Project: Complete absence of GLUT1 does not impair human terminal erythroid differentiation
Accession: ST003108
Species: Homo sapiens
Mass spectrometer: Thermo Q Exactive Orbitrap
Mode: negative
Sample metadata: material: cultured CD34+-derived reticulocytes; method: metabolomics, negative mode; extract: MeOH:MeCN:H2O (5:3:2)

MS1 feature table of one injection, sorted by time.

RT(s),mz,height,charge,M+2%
28,119.034,1.4e3,-,-
29,118.925,5.0e3,-,-
29,152.885,3.7e3,-,-
30,364.026,7.1e4,-,-
30,216.853,1.7e4,-,-
30,308.916,2.0e4,-,-
30,358.018,2.0e4,-,-
30,417.993,1.9e4,-,-
30,375.982,5.3e3,-,-
30,161.099,4.5e3,-,-
30,682.040,6.6e4,1,-
30,346.867,6.4e4,-,-
30,137.531,4.1e4,-,-
30,649.118,3.4e4,-,-
30,324.918,2.4e4,-,-
30,96.958,2.2e4,-,-
30,87.007,2.0e4,-,-
30,438.082,1.9e4,-,-
30,849.040,1.8e4,-,-
30,348.054,1.6e4,-,-
30,444.069,1.3e4,-,-
30,623.976,9.3e3,-,-
30,873.962,7.2e3,-,-
30,147.027,7.0e3,-,-
30,449.105,6.6e3,-,-
30,424.511,5.2e3,-,-
31,196.061,5.2e4,1,-
31,143.106,3.6e4,-,-
31,596.086,2.0e4,-,-
31,112.935,1.6e4,-,-
31,438.914,1.5e4,-,-
31,322.003,1.5e4,-,-
31,267.959,1.4e4,-,-
31,86.023,1.4e4,-,-
31,213.063,1.2e4,-,-
31,555.026,1.2e4,-,-
31,302.907,1.1e4,-,-
31,645.014,1.1e4,-,-
31,376.099,9.7e3,-,-
31,128.070,9.6e3,-,-
31,106.531,8.9e3,-,-
31,462.067,7.3e3,-,-
31,348.904,7.0e3,-,-
31,190.014,6.1e3,-,-
31,213.185,5.4e3,-,-
31,70.648,5.0e3,-,-
31,118.028,4.7e3,-,-
31,158.938,4.7e3,-,-
31,368.999,5.8e4,-,-
31,552.893,5.6e4,-,-
31,380.015,5.4e4,-,-
31,594.004,4.4e4,1,-
31,122.984,4.0e4,-,-
31,308.978,3.9e4,-,-
31,266.900,3.7e4,-,-
31,626.931,3.6e4,-,-
31,210.539,3.2e4,2,-
31,296.498,2.9e4,2,-
31,481.977,2.6e4,-,-
31,688.047,2.6e4,-,-
31,514.038,2.2e4,-,-
31,198.040,2.2e4,-,-
31,263.475,2.0e4,-,-
31,215.043,1.7e4,-,-
31,827.058,1.6e4,-,-
31,107.520,1.3e4,-,-
31,154.050,1.3e4,-,-
31,152.533,1.2e4,-,-
31,512.899,1.2e4,-,-
31,361.974,1.1e4,-,-
31,570.037,1.1e4,-,-
31,762.084,1.0e4,-,-
31,563.903,9.9e3,-,-
31,587.979,9.6e3,-,-
31,150.521,8.3e3,-,-
31,129.027,7.4e3,-,-
31,72.639,7.2e3,-,-
31,320.872,6.7e3,-,-
31,242.030,5.4e3,-,-
31,155.106,5.1e3,-,-
32,540.977,4.8e4,-,-
32,432.934,4.6e4,-,-
32,678.985,4.4e4,-,-
32,561.908,2.7e4,-,-
32,877.104,2.4e4,-,-
32,175.024,1.9e4,-,-
32,665.005,1.5e4,-,-
32,396.455,1.5e4,-,-
32,472.927,1.3e4,-,-
32,289.009,1.2e4,-,-
32,475.060,1.1e4,-,-
32,573.963,9.0e3,-,-
32,644.075,9.0e3,-,-
32,633.126,8.9e3,-,-
32,440.011,8.7e3,-,-
32,621.929,6.9e3,-,-
32,520.054,6.4e3,-,-
32,436.955,4.0e4,-,-
32,136.963,3.6e4,-,-
32,206.967,2.1e4,-,-
32,199.019,2.1e4,-,-
32,668.954,1.6e4,-,-
32,188.544,1.5e4,-,-
32,384.900,1.5e4,-,-
32,386.095,8.8e3,-,-
32,196.975,7.7e3,-,-
32,872.033,5.7e4,1,-
32,691.981,4.8e4,1,-
32,148.963,4.6e4,-,-
32,309.506,3.7e4,-,-
32,268.916,3.4e4,-,-
32,372.984,2.5e4,-,-
32,402.045,2.3e4,-,-
32,475.988,2.1e4,-,-
32,583.017,2.0e4,-,-
32,628.056,2.0e4,1,-
32,831.007,1.9e4,-,-
32,526.998,1.9e4,-,-
32,610.102,1.5e4,-,-
32,772.950,1.4e4,-,-
32,230.529,1.4e4,-,-
32,614.144,1.3e4,-,-
32,418.955,1.2e4,-,-
32,461.010,1.2e4,-,-
32,298.930,1.0e4,-,-
32,689.050,9.5e3,-,-
32,282.038,6.5e3,-,-
32,222.940,5.5e3,-,-
33,352.968,5.3e4,-,-
33,194.927,4.8e4,-,-
33,318.094,4.3e4,-,-
33,494.047,4.1e4,-,-
33,580.091,4.0e4,-,-
33,88.039,3.5e4,-,-
33,236.023,3.5e4,-,-
33,563.068,3.4e4,-,-
33,567.052,2.9e4,-,-
33,615.013,2.8e4,-,-
33,282.020,2.7e4,-,-
33,408.108,2.5e4,-,-
33,845.984,2.0e4,-,-
33,276.020,1.9e4,-,-
33,550.024,1.8e4,-,-
33,387.035,1.7e4,-,-
33,387.000,1.6e4,-,-
33,396.994,1.5e4,-,-
33,434.006,1.2e4,-,-
33,122.023,8.3e3,-,-
33,356.989,5.6e4,-,-
33,359.004,1.4e4,-,-
33,673.971,9.2e3,-,-
33,384.000,2.1e4,-,-
33,494.970,1.9e4,-,-
33,377.012,1.9e4,-,-
33,599.018,1.4e4,-,-
33,793.928,1.1e4,-,-
34,613.140,4.2e4,-,-
34,247.057,4.0e4,-,-
34,158.024,3.1e4,-,-
34,326.979,2.2e4,-,-
34,508.986,2.0e4,-,-
34,146.023,1.9e4,-,-
34,338.005,1.6e4,-,-
34,344.918,4.5e4,-,-
34,226.996,4.4e4,-,-
34,445.015,4.1e4,-,-
34,192.017,2.5e4,-,-
34,415.035,2.4e4,-,-
34,536.069,1.9e4,-,-
34,491.063,1.9e4,-,-
34,766.018,1.8e4,-,-
34,599.881,1.8e4,-,-
34,98.954,7.9e4,-,-
34,393.108,7.2e4,-,-
34,234.061,5.3e4,-,-
34,308.005,5.2e4,-,-
34,284.978,5.2e4,-,-
34,338.066,4.4e4,-,-
34,458.948,3.7e4,-,-
34,243.062,3.2e4,-,-
34,188.056,3.1e4,-,-
34,192.893,3.0e4,-,-
34,373.100,2.9e4,-,-
34,303.083,2.8e4,-,-
34,203.066,2.7e4,-,-
34,534.942,2.6e4,-,-
34,415.005,2.3e4,-,-
34,336.973,2.1e4,-,-
34,336.482,1.9e4,-,-
34,359.015,1.6e4,-,-
34,156.029,1.3e4,-,-
35,230.007,7.8e4,-,-
35,603.965,7.7e4,-,-
35,275.008,6.6e4,-,-
35,280.450,5.0e4,-,-
35,138.979,3.7e4,-,-
35,405.982,3.4e4,-,-
35,399.009,3.3e4,-,-
35,276.084,3.0e4,-,-
35,184.060,2.8e4,-,-
